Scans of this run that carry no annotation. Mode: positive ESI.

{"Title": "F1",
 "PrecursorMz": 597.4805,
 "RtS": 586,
 "mzs": [488.302, 444.310, 398.333, 332.180, 283.148, 282.133, 280.119, 265.124, 264.124, 262.107, 246.115, 244.092, 238.143, 236.125, 234.112, 225.078, 220.093, 218.117, 202.072, 193.147, 192.140, 190.123],
 "intensities": [167, 46, 48, 40, 38, 129, 45, 65, 999, 220, 44, 49, 39, 145, 63, 51, 88, 86, 73, 41, 128, 174]}

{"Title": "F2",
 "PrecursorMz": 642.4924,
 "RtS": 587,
 "mzs": [468.379, 467.366, 455.369, 454.361, 453.361, 371.320, 370.225, 369.225, 368.233, 351.322, 351.251, 340.355, 333.202, 331.188, 313.276, 293.213, 290.214, 279.189, 276.206, 265.132, 239.235, 179.150],
 "intensities": [481, 839, 177, 212, 731, 191, 213, 999, 167, 224, 145, 170, 206, 167, 447, 335, 318, 154, 172, 194, 458, 144]}

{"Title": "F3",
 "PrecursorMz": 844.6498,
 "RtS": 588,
 "mzs": [842.580, 841.578, 840.567, 653.467, 638.460, 637.468, 522.422, 521.415, 493.395, 484.358, 483.367, 481.352, 467.367, 454.286, 453.283, 399.235, 397.225, 381.229, 375.248, 277.219, 227.128, 209.149],
 "intensities": [949, 999, 306, 208, 224, 441, 183, 494, 260, 185, 833, 182, 766, 209, 668, 681, 205, 426, 179, 245, 993, 248]}

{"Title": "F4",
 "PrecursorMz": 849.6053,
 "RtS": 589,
 "mzs": [849.606, 847.605, 846.609, 845.609, 809.000, 808.000, 791.580, 787.552, 661.509, 593.363, 589.519, 505.351, 484.367, 416.226, 415.221, 387.226, 367.247, 299.062, 293.209, 273.177, 227.131, 184.073],
 "intensities": [999, 95, 74, 82, 19, 81, 18, 16, 31, 47, 23, 28, 16, 23, 34, 31, 23, 17, 21, 19, 18, 23]}

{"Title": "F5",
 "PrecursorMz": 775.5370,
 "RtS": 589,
 "mzs": [775.532, 773.514, 772.533, 772.496, 771.536, 759.588, 758.596, 719.520, 693.996, 603.536, 603.422, 587.468, 521.353, 493.272, 483.362, 467.357, 313.270, 283.147, 277.216, 275.199, 185.081, 184.073],
 "intensities": [999, 439, 76, 89, 102, 123, 78, 75, 78, 90, 105, 83, 105, 140, 89, 83, 81, 82, 93, 84, 80, 266]}

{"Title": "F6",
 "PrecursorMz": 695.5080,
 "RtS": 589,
 "mzs": [693.586, 693.549, 693.480, 692.477, 677.483, 633.451, 632.445, 552.500, 551.495, 550.487, 507.401, 440.273, 439.276, 422.255, 414.338, 395.329, 377.312, 323.132, 313.270, 235.142, 227.130, 211.066],
 "intensities": [163, 262, 999, 657, 312, 365, 608, 400, 460, 239, 346, 232, 466, 183, 234, 232, 461, 235, 332, 169, 616, 153]}

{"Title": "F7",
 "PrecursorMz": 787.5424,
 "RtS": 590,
 "mzs": [787.536, 785.779, 785.533, 784.562, 728.523, 727.526, 706.540, 705.558, 701.492, 675.418, 593.416, 507.281, 505.346, 495.374, 493.379, 485.295, 437.252, 313.274, 275.207, 227.142, 227.126, 184.074],
 "intensities": [999, 105, 203, 79, 96, 408, 126, 222, 154, 99, 79, 83, 96, 80, 109, 74, 215, 93, 80, 109, 110, 109]}

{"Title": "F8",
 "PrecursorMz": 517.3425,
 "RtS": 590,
 "mzs": [515.306, 481.361, 475.266, 459.429, 420.230, 409.352, 381.177, 376.795, 365.177, 364.174, 363.167, 351.117, 334.313, 309.115, 308.115, 307.109, 305.147, 296.153, 251.046, 217.125, 207.137, 175.011],
 "intensities": [34, 33, 39, 40, 33, 39, 64, 29, 58, 158, 826, 36, 31, 27, 164, 999, 30, 44, 420, 51, 48, 37]}

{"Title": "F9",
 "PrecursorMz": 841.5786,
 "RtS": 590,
 "mzs": [841.578, 839.556, 838.068, 653.467, 637.465, 615.509, 589.480, 523.361, 521.422, 493.394, 491.377, 483.364, 481.355, 467.368, 453.286, 435.350, 399.238, 397.219, 277.215, 227.129, 217.102, 209.152],
 "intensities": [999, 271, 84, 80, 90, 79, 76, 110, 130, 176, 71, 184, 87, 72, 165, 70, 167, 112, 114, 179, 73, 94]}

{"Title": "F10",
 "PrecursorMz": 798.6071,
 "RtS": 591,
 "mzs": [798.607, 796.536, 767.587, 766.584, 749.579, 748.569, 642.497, 563.497, 560.382, 528.361, 514.356, 491.334, 481.352, 476.383, 475.380, 474.378, 277.216, 239.244, 236.150, 217.103, 195.002, 184.073],
 "intensities": [999, 67, 207, 665, 61, 140, 48, 86, 48, 83, 44, 45, 44, 60, 61, 137, 79, 58, 50, 81, 56, 310]}

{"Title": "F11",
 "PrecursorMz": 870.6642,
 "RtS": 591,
 "mzs": [870.663, 868.613, 813.561, 791.573, 703.521, 687.522, 664.477, 663.483, 548.442, 533.425, 521.350, 510.389, 509.382, 494.393, 493.388, 491.379, 453.288, 421.259, 399.237, 397.223, 277.219, 227.130],
 "intensities": [288, 221, 280, 271, 168, 364, 244, 354, 178, 207, 216, 274, 999, 289, 314, 275, 517, 243, 604, 187, 252, 486]}

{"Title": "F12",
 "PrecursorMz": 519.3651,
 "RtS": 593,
 "mzs": [519.367, 517.456, 517.383, 516.491, 502.375, 407.244, 391.256, 373.998, 364.172, 363.163, 312.266, 309.101, 308.125, 307.112, 301.794, 299.062, 252.059, 247.132, 196.102, 193.121, 192.102, 178.089],
 "intensities": [999, 69, 68, 63, 61, 252, 61, 108, 88, 68, 74, 77, 71, 136, 66, 64, 70, 74, 75, 105, 90, 90]}

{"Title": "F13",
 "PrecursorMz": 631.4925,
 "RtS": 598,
 "mzs": [631.494, 629.479, 628.584, 628.469, 615.507, 505.397, 484.216, 442.369, 364.366, 356.077, 355.069, 339.289, 294.215, 293.214, 291.097, 267.269, 265.185, 242.194, 240.188, 237.837, 235.164, 179.140],
 "intensities": [423, 133, 187, 148, 186, 134, 130, 130, 147, 190, 223, 971, 254, 999, 144, 156, 206, 136, 159, 140, 184, 167]}

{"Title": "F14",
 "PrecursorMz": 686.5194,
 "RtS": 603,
 "mzs": [683.624, 655.921, 637.464, 591.502, 589.472, 549.489, 519.595, 499.386, 498.387, 497.384, 467.373, 456.304, 414.254, 413.257, 381.226, 339.288, 313.281, 278.215, 277.216, 203.128, 191.139, 185.114],
 "intensities": [107, 94, 349, 100, 95, 231, 100, 96, 105, 711, 999, 95, 259, 929, 180, 156, 109, 131, 181, 219, 137, 97]}

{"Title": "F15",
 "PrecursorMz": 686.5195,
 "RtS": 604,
 "mzs": [684.439, 637.478, 624.484, 590.525, 589.519, 589.468, 549.490, 498.382, 497.382, 468.376, 467.372, 414.251, 413.253, 381.227, 359.032, 313.270, 275.202, 239.240, 229.142, 227.119, 203.129, 185.121],
 "intensities": [97, 187, 97, 84, 189, 105, 298, 191, 733, 256, 861, 192, 999, 80, 82, 128, 140, 139, 108, 90, 180, 138]}

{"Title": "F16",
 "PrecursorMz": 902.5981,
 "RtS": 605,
 "mzs": [902.598, 900.602, 899.603, 843.611, 842.575, 840.549, 763.495, 731.346, 719.519, 637.592, 553.349, 509.372, 462.264, 406.188, 389.283, 370.167, 370.114, 369.156, 351.138, 309.132, 291.200, 193.128],
 "intensities": [999, 234, 118, 66, 215, 91, 52, 47, 42, 45, 41, 68, 41, 82, 43, 51, 42, 62, 56, 89, 42, 48]}

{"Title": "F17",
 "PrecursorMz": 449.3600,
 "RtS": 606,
 "mzs": [449.363, 447.293, 446.407, 397.399, 390.238, 337.233, 320.277, 310.211, 275.145, 222.988],
 "intensities": [999, 60, 41, 90, 68, 184, 49, 86, 110, 107]}

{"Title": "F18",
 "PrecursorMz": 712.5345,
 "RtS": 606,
 "mzs": [710.515, 709.538, 663.480, 611.471, 573.488, 524.417, 523.463, 523.397, 498.342, 493.387, 435.233, 424.267, 414.263, 413.254, 368.213, 350.199, 340.294, 312.139, 283.080, 265.072, 227.128, 203.133],
 "intensities": [441, 246, 216, 400, 149, 193, 148, 728, 176, 999, 295, 867, 316, 904, 350, 302, 155, 298, 143, 294, 142, 302]}

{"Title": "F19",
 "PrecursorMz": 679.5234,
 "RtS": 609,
 "mzs": [679.523, 677.491, 676.506, 596.463, 595.469, 564.497, 563.496, 552.348, 537.491, 522.412, 521.389, 494.397, 483.341, 466.340, 465.332, 409.267, 391.258, 353.204, 335.199, 279.134, 233.126, 227.164],
 "intensities": [235, 356, 118, 146, 179, 170, 212, 110, 181, 109, 148, 103, 116, 173, 366, 320, 999, 316, 618, 246, 116, 99]}

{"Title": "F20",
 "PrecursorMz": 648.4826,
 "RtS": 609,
 "mzs": [648.489, 646.467, 645.477, 469.354, 406.228, 378.226, 360.212, 339.291, 337.231, 322.163, 310.202, 309.202, 304.152, 286.142, 265.180, 258.146, 245.116, 194.126, 193.119, 192.139, 190.124, 177.089],
 "intensities": [366, 242, 410, 173, 401, 728, 261, 177, 311, 230, 227, 477, 363, 765, 347, 357, 278, 203, 917, 226, 193, 999]}

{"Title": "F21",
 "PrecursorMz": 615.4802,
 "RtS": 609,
 "mzs": [497.378, 485.424, 470.379, 470.346, 469.353, 353.257, 338.237, 337.235, 332.181, 327.209, 325.232, 315.211, 310.206, 309.202, 265.175, 237.146, 231.107, 209.150, 194.122, 193.119, 178.088, 177.090],
 "intensities": [53, 51, 50, 71, 356, 61, 90, 463, 50, 47, 49, 47, 92, 245, 96, 62, 55, 84, 61, 712, 171, 999]}

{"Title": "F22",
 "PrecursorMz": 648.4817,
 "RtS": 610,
 "mzs": [648.475, 646.478, 645.468, 490.353, 434.289, 406.222, 379.235, 378.228, 360.219, 337.233, 333.214, 322.168, 309.207, 304.154, 286.143, 265.177, 245.118, 226.126, 217.117, 193.120, 190.123, 177.089],
 "intensities": [259, 267, 200, 130, 228, 316, 318, 999, 145, 340, 123, 192, 175, 645, 946, 167, 426, 205, 168, 235, 242, 417]}

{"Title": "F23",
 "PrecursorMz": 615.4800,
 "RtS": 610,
 "mzs": [615.474, 554.564, 470.351, 469.353, 362.355, 355.235, 341.317, 337.233, 325.237, 310.211, 309.205, 303.217, 242.072, 241.069, 223.212, 223.060, 209.153, 197.078, 195.062, 194.119, 193.120, 177.088],
 "intensities": [171, 45, 44, 320, 45, 44, 51, 353, 94, 111, 202, 51, 79, 136, 56, 82, 70, 55, 77, 108, 742, 999]}

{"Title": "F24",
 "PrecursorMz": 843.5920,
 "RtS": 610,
 "mzs": [843.595, 841.574, 840.583, 689.607, 655.494, 637.512, 563.227, 561.336, 559.338, 496.406, 493.402, 479.376, 467.375, 383.243, 369.219, 355.116, 347.145, 309.283, 283.261, 277.211, 275.201, 227.126],
 "intensities": [999, 435, 68, 31, 36, 33, 53, 38, 44, 36, 34, 90, 54, 46, 62, 31, 39, 36, 61, 36, 59, 60]}

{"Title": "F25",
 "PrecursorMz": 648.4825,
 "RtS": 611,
 "mzs": [648.478, 645.462, 490.350, 462.288, 435.295, 434.290, 406.221, 379.235, 378.228, 360.215, 350.161, 322.165, 305.159, 304.155, 291.200, 287.147, 286.143, 258.149, 245.116, 226.122, 190.126, 188.108],
 "intensities": [176, 193, 267, 118, 138, 146, 270, 156, 761, 142, 173, 405, 152, 491, 125, 200, 999, 115, 176, 111, 433, 116]}

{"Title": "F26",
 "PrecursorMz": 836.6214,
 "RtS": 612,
 "mzs": [834.609, 833.604, 802.584, 801.600, 785.592, 632.497, 631.505, 615.496, 537.342, 510.387, 509.383, 507.368, 491.378, 467.381, 355.076, 339.289, 294.215, 293.210, 275.200, 265.251, 227.129, 193.125],
 "intensities": [680, 725, 226, 126, 115, 103, 218, 157, 358, 123, 397, 132, 93, 92, 108, 132, 142, 999, 176, 90, 354, 96]}

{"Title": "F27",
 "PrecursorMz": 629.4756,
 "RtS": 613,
 "mzs": [629.471, 573.482, 521.309, 409.182, 375.244, 335.263, 319.224, 313.285, 297.144, 295.120, 265.198, 261.219, 241.071, 240.062, 239.054, 224.066, 223.062, 222.049, 221.046, 197.082, 195.064, 179.035],
 "intensities": [999, 28, 86, 49, 31, 48, 44, 54, 30, 62, 68, 61, 211, 45, 190, 32, 133, 32, 345, 51, 55, 30]}

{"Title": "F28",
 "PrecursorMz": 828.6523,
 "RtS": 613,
 "mzs": [826.593, 825.578, 638.463, 637.464, 589.473, 579.345, 521.415, 506.352, 505.353, 468.375, 467.371, 438.294, 437.294, 423.275, 383.239, 381.228, 337.124, 334.174, 277.216, 259.211, 227.127, 209.156],
 "intensities": [357, 454, 202, 173, 161, 105, 254, 250, 182, 386, 999, 174, 410, 103, 462, 187, 92, 163, 295, 124, 96, 97]}

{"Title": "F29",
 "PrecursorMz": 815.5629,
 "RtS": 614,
 "mzs": [815.561, 813.584, 812.568, 811.580, 764.591, 756.530, 629.500, 591.506, 538.336, 537.340, 510.388, 467.372, 380.168, 362.170, 335.221, 325.125, 294.216, 294.174, 293.216, 283.117, 275.202, 247.100],
 "intensities": [999, 350, 68, 67, 50, 71, 63, 51, 80, 61, 52, 57, 71, 108, 60, 49, 53, 51, 68, 123, 58, 55]}

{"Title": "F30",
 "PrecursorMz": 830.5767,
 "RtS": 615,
 "mzs": [830.578, 828.579, 827.594, 826.577, 771.570, 770.564, 637.476, 589.481, 549.335, 506.351, 505.355, 468.370, 467.374, 437.289, 384.244, 383.240, 381.231, 353.177, 335.165, 334.169, 297.152, 295.113],
 "intensities": [999, 120, 96, 45, 97, 86, 58, 39, 39, 33, 62, 69, 193, 33, 46, 128, 95, 40, 50, 71, 33, 32]}

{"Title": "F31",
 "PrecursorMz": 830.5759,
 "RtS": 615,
 "mzs": [830.577, 828.560, 827.596, 826.598, 771.558, 770.555, 661.509, 654.461, 638.497, 637.473, 590.484, 468.370, 467.373, 437.287, 384.241, 383.239, 381.222, 335.172, 334.165, 297.130, 278.220, 277.219],
 "intensities": [999, 168, 79, 59, 44, 43, 29, 28, 33, 64, 42, 104, 219, 32, 55, 187, 53, 78, 179, 32, 29, 38]}

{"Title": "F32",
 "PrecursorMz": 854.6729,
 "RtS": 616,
 "mzs": [852.659, 852.585, 851.649, 719.538, 663.480, 615.501, 547.438, 506.361, 505.353, 495.419, 495.386, 494.387, 493.390, 492.367, 438.292, 437.289, 423.288, 407.278, 384.242, 383.249, 265.248, 209.151],
 "intensities": [165, 207, 255, 174, 272, 274, 165, 110, 236, 155, 110, 410, 999, 124, 215, 386, 234, 178, 154, 385, 138, 161]}

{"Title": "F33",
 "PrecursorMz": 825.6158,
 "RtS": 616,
 "mzs": [823.566, 770.554, 637.502, 480.332, 479.372, 468.370, 467.372, 464.298, 383.241, 352.171, 350.160, 336.168, 335.169, 334.166, 332.147, 316.154, 306.166, 293.207, 288.158, 277.214, 275.203, 260.161],
 "intensities": [259, 144, 68, 61, 73, 115, 226, 66, 147, 162, 67, 84, 264, 999, 240, 63, 124, 108, 185, 60, 100, 105]}

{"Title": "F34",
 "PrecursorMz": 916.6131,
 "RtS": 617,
 "mzs": [916.614, 914.612, 913.620, 860.622, 858.600, 857.594, 856.598, 663.356, 625.381, 606.872, 556.329, 532.407, 438.221, 396.204, 384.151, 383.168, 379.181, 378.191, 343.191, 337.170, 309.275, 263.149],
 "intensities": [999, 134, 76, 35, 33, 37, 51, 29, 32, 30, 32, 34, 29, 35, 35, 30, 33, 74, 32, 29, 77, 45]}

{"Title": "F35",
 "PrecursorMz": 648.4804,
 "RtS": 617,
 "mzs": [616.490, 615.501, 587.425, 549.504, 536.330, 535.316, 490.355, 462.286, 379.232, 378.228, 339.287, 337.274, 333.206, 304.155, 294.135, 291.200, 287.149, 286.146, 229.069, 227.110, 211.061, 193.049],
 "intensities": [310, 329, 783, 364, 359, 999, 399, 378, 369, 653, 454, 580, 345, 855, 890, 299, 544, 637, 918, 343, 530, 320]}

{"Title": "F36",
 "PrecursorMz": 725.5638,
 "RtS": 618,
 "mzs": [723.530, 683.461, 625.521, 603.529, 589.523, 586.485, 585.474, 564.510, 563.503, 537.482, 392.207, 340.214, 308.148, 295.134, 294.134, 290.140, 288.118, 262.141, 250.148, 248.130, 230.115, 220.134],
 "intensities": [137, 264, 131, 160, 311, 162, 355, 322, 630, 110, 136, 131, 274, 321, 999, 256, 109, 108, 137, 188, 171, 276]}

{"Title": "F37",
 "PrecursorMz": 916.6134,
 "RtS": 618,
 "mzs": [916.612, 914.634, 913.661, 913.604, 912.643, 898.702, 856.629, 856.581, 855.597, 789.988, 763.514, 709.479, 559.082, 450.393, 378.193, 369.132, 367.241, 344.185, 332.183, 311.297, 309.278, 228.131],
 "intensities": [999, 99, 72, 61, 89, 44, 68, 127, 77, 56, 42, 43, 46, 45, 46, 43, 54, 57, 56, 41, 145, 45]}

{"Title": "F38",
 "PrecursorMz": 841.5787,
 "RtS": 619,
 "mzs": [841.584, 839.552, 675.481, 626.444, 603.530, 587.483, 519.330, 510.392, 483.368, 479.372, 468.380, 467.374, 437.258, 395.236, 339.287, 293.207, 291.232, 261.167, 259.193, 233.172, 217.104, 203.132],
 "intensities": [999, 166, 68, 73, 73, 66, 87, 72, 84, 73, 75, 153, 91, 152, 82, 65, 70, 123, 67, 80, 108, 74]}

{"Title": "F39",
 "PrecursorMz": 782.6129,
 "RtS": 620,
 "mzs": [780.593, 745.560, 611.465, 605.472, 589.478, 573.500, 510.356, 509.346, 495.365, 491.338, 456.365, 455.372, 453.373, 435.315, 417.290, 367.257, 313.271, 294.212, 293.211, 203.125, 191.153, 184.077],
 "intensities": [158, 179, 197, 828, 180, 236, 194, 698, 305, 176, 191, 297, 174, 235, 199, 196, 311, 204, 999, 155, 158, 187]}

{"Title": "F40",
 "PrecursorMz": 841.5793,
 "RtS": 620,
 "mzs": [841.583, 839.592, 838.576, 837.584, 803.592, 637.494, 617.511, 567.195, 553.393, 537.333, 509.387, 467.375, 398.702, 369.188, 293.212, 291.214, 277.220, 229.142, 227.129, 217.107, 214.157, 203.127],
 "intensities": [999, 96, 116, 87, 62, 81, 66, 69, 75, 68, 69, 111, 62, 69, 122, 65, 89, 83, 101, 253, 62, 133]}

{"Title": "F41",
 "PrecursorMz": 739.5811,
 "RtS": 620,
 "mzs": [737.540, 736.563, 736.520, 697.474, 682.506, 603.543, 600.496, 599.495, 578.517, 577.517, 551.496, 549.485, 310.151, 309.156, 308.150, 306.138, 290.143, 288.123, 280.155, 253.156, 235.142, 234.148],
 "intensities": [73, 50, 76, 62, 49, 105, 61, 183, 99, 237, 170, 84, 50, 169, 999, 131, 194, 89, 72, 57, 52, 220]}

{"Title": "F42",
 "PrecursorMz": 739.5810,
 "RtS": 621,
 "mzs": [737.537, 736.497, 720.517, 719.515, 697.497, 682.499, 677.467, 600.507, 599.507, 578.529, 577.522, 551.502, 549.485, 309.152, 308.148, 306.136, 290.139, 262.147, 251.091, 234.149, 213.079, 207.139],
 "intensities": [69, 55, 60, 47, 71, 59, 47, 51, 156, 98, 118, 59, 68, 121, 999, 128, 88, 56, 72, 173, 58, 51]}

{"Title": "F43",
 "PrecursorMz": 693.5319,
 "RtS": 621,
 "mzs": [690.547, 690.498, 597.487, 577.513, 576.527, 575.519, 565.345, 553.506, 552.509, 551.504, 549.491, 521.387, 453.223, 396.332, 395.328, 392.254, 391.260, 378.316, 268.261, 265.263, 197.161, 191.178],
 "intensities": [172, 136, 129, 235, 181, 176, 152, 176, 688, 999, 240, 132, 129, 204, 268, 151, 475, 154, 280, 139, 133, 133]}

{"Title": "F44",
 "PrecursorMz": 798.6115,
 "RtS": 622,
 "mzs": [798.605, 796.551, 781.582, 767.588, 766.582, 719.554, 650.465, 649.477, 591.504, 589.470, 523.354, 515.296, 505.352, 496.331, 474.377, 467.373, 314.273, 293.210, 277.214, 263.164, 195.005, 184.073],
 "intensities": [999, 89, 82, 135, 571, 95, 151, 110, 89, 190, 84, 85, 122, 91, 99, 121, 135, 121, 89, 81, 91, 109]}

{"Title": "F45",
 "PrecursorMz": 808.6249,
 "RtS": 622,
 "mzs": [808.630, 806.574, 805.580, 773.594, 637.496, 631.490, 617.512, 615.507, 519.337, 509.342, 493.357, 483.391, 481.388, 463.291, 435.317, 426.247, 421.253, 339.293, 334.165, 294.222, 293.214, 291.196],
 "intensities": [269, 411, 541, 373, 314, 353, 247, 284, 432, 559, 415, 269, 695, 247, 251, 429, 272, 735, 571, 478, 999, 351]}

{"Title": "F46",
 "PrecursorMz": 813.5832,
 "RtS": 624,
 "mzs": [813.586, 811.571, 810.547, 760.613, 753.576, 692.553, 588.488, 580.407, 577.516, 538.373, 507.399, 480.379, 468.390, 467.385, 450.287, 426.256, 424.367, 335.213, 333.199, 314.119, 313.270, 279.231],
 "intensities": [999, 257, 84, 82, 111, 77, 78, 79, 99, 265, 91, 88, 87, 81, 105, 91, 87, 106, 112, 94, 119, 98]}

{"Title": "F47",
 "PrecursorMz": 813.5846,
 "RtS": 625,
 "mzs": [813.585, 811.571, 752.570, 580.424, 538.367, 537.341, 519.320, 483.371, 467.375, 454.362, 453.354, 426.247, 366.229, 352.186, 335.225, 308.149, 284.051, 277.219, 275.200, 254.100, 227.128, 190.118],
 "intensities": [999, 308, 87, 103, 195, 79, 91, 108, 245, 89, 87, 79, 145, 78, 92, 90, 98, 80, 80, 92, 99, 89]}

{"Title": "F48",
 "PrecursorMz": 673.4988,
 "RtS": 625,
 "mzs": [673.505, 671.478, 646.614, 617.501, 583.909, 577.521, 561.385, 535.481, 510.415, 467.368, 461.381, 420.456, 389.233, 341.300, 337.235, 333.199, 317.235, 303.189, 261.216, 238.120, 199.155, 175.145],
 "intensities": [999, 83, 60, 96, 68, 116, 60, 104, 80, 74, 69, 60, 119, 73, 70, 196, 93, 66, 80, 74, 80, 87]}

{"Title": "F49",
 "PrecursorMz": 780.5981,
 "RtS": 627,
 "mzs": [778.038, 777.577, 776.598, 606.478, 605.479, 589.505, 523.357, 508.334, 507.336, 454.369, 453.355, 357.062, 313.272, 308.148, 306.138, 295.227, 294.214, 293.210, 277.221, 275.201, 272.134, 235.180],
 "intensities": [102, 77, 61, 102, 229, 77, 71, 63, 436, 124, 404, 90, 108, 73, 68, 64, 268, 999, 97, 106, 62, 68]}

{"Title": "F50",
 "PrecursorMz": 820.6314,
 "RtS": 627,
 "mzs": [818.577, 817.581, 816.563, 787.581, 762.488, 661.505, 639.503, 633.514, 589.474, 563.344, 493.387, 389.204, 362.214, 361.219, 350.161, 343.204, 306.164, 293.213, 279.235, 275.200, 265.180, 181.124],
 "intensities": [535, 913, 234, 184, 161, 178, 259, 195, 194, 176, 169, 999, 242, 240, 200, 273, 159, 640, 371, 251, 186, 162]}

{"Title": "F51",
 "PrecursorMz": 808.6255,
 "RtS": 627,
 "mzs": [808.635, 806.602, 674.518, 633.505, 631.484, 615.501, 510.343, 508.341, 507.333, 493.366, 483.367, 481.384, 480.390, 479.376, 445.269, 370.224, 294.216, 293.208, 275.199, 261.221, 247.205, 209.156],
 "intensities": [407, 179, 135, 172, 173, 188, 136, 200, 315, 158, 220, 254, 211, 999, 133, 140, 280, 616, 146, 152, 141, 204]}

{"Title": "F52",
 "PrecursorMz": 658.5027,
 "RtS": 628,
 "mzs": [658.502, 656.487, 655.490, 548.380, 547.376, 546.380, 545.365, 544.359, 467.369, 434.253, 432.230, 375.251, 373.235, 349.229, 318.222, 317.212, 313.275, 297.207, 266.130, 227.090, 225.073, 207.066],
 "intensities": [999, 624, 309, 31, 88, 215, 42, 219, 37, 30, 43, 22, 54, 26, 33, 72, 51, 48, 25, 26, 55, 48]}

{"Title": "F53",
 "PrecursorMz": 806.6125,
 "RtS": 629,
 "mzs": [804.600, 803.556, 802.588, 658.501, 656.496, 632.499, 631.494, 547.356, 519.334, 507.335, 493.384, 480.377, 479.373, 445.269, 313.273, 310.284, 309.278, 294.213, 293.210, 290.142, 283.265, 265.251],
 "intensities": [452, 155, 313, 182, 150, 223, 534, 131, 154, 592, 122, 200, 776, 259, 152, 182, 136, 283, 999, 153, 261, 179]}

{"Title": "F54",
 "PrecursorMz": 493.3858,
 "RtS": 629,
 "mzs": [493.390, 491.650, 488.165, 478.325, 477.247, 383.280, 382.264, 381.461, 381.261, 351.942, 282.106, 269.136, 229.197, 196.128],
 "intensities": [577, 43, 39, 44, 28, 24, 145, 40, 999, 27, 36, 176, 29, 32]}

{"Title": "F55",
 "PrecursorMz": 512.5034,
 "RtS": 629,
 "mzs": [510.482, 495.715, 495.491, 494.489, 486.383, 483.389, 433.412, 424.193, 302.296, 288.169, 285.301, 284.291, 267.265, 266.281, 254.287, 249.250, 246.135, 244.067, 240.231, 228.231, 207.030, 173.014],
 "intensities": [67, 81, 269, 999, 82, 182, 92, 65, 124, 122, 168, 860, 148, 731, 291, 127, 113, 73, 86, 508, 65, 69]}

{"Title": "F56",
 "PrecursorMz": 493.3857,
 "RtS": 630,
 "mzs": [493.385, 491.337, 489.382, 477.507, 425.050, 393.300, 383.266, 382.808, 382.264, 381.310, 381.258, 318.799, 270.134, 269.138, 223.130, 219.144],
 "intensities": [899, 21, 29, 22, 37, 23, 76, 33, 257, 38, 999, 22, 35, 371, 48, 36]}

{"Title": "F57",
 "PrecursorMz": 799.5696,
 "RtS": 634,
 "mzs": [799.569, 797.548, 767.597, 766.587, 659.519, 629.462, 628.464, 627.464, 613.474, 544.333, 543.330, 528.353, 522.358, 490.351, 489.354, 468.376, 467.371, 453.351, 333.199, 295.218, 294.215, 293.213],
 "intensities": [999, 46, 21, 70, 26, 24, 38, 21, 22, 33, 49, 24, 20, 27, 48, 51, 40, 20, 20, 24, 24, 34]}

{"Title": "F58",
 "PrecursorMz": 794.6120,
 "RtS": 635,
 "mzs": [792.588, 792.544, 791.543, 791.523, 760.586, 606.483, 605.481, 593.383, 589.481, 522.350, 521.342, 503.331, 483.370, 474.378, 468.370, 467.371, 405.257, 313.273, 293.210, 277.212, 275.199, 227.129],
 "intensities": [118, 133, 107, 86, 90, 103, 324, 84, 192, 249, 544, 93, 191, 128, 133, 436, 87, 138, 999, 273, 86, 173]}

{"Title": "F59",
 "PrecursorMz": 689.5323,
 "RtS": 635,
 "mzs": [689.533, 687.543, 686.628, 633.504, 632.490, 631.492, 580.394, 579.352, 575.502, 573.487, 566.358, 565.348, 551.505, 550.491, 549.487, 453.217, 408.285, 407.277, 378.307, 377.327, 351.256, 239.245],
 "intensities": [999, 40, 18, 35, 20, 153, 18, 26, 22, 19, 28, 22, 84, 21, 28, 37, 25, 53, 18, 18, 26, 28]}

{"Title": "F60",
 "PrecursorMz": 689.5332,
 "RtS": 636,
 "mzs": [689.531, 687.567, 660.476, 632.493, 631.490, 579.464, 574.513, 565.342, 551.503, 550.485, 549.488, 527.432, 413.338, 407.279, 395.327, 378.301, 377.320, 351.251, 264.244, 239.234, 210.155, 201.162],
 "intensities": [999, 64, 18, 33, 122, 20, 26, 39, 81, 23, 39, 19, 45, 21, 45, 26, 36, 66, 18, 20, 17, 18]}

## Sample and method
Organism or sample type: Trachymyrmex septentrionalis fungus garden
Instrument: maXis
Sample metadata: extract: dichloromethane/methanol; method: C18 reversed phase, ESI, maXis Q-TOF; material: fungus garden
Data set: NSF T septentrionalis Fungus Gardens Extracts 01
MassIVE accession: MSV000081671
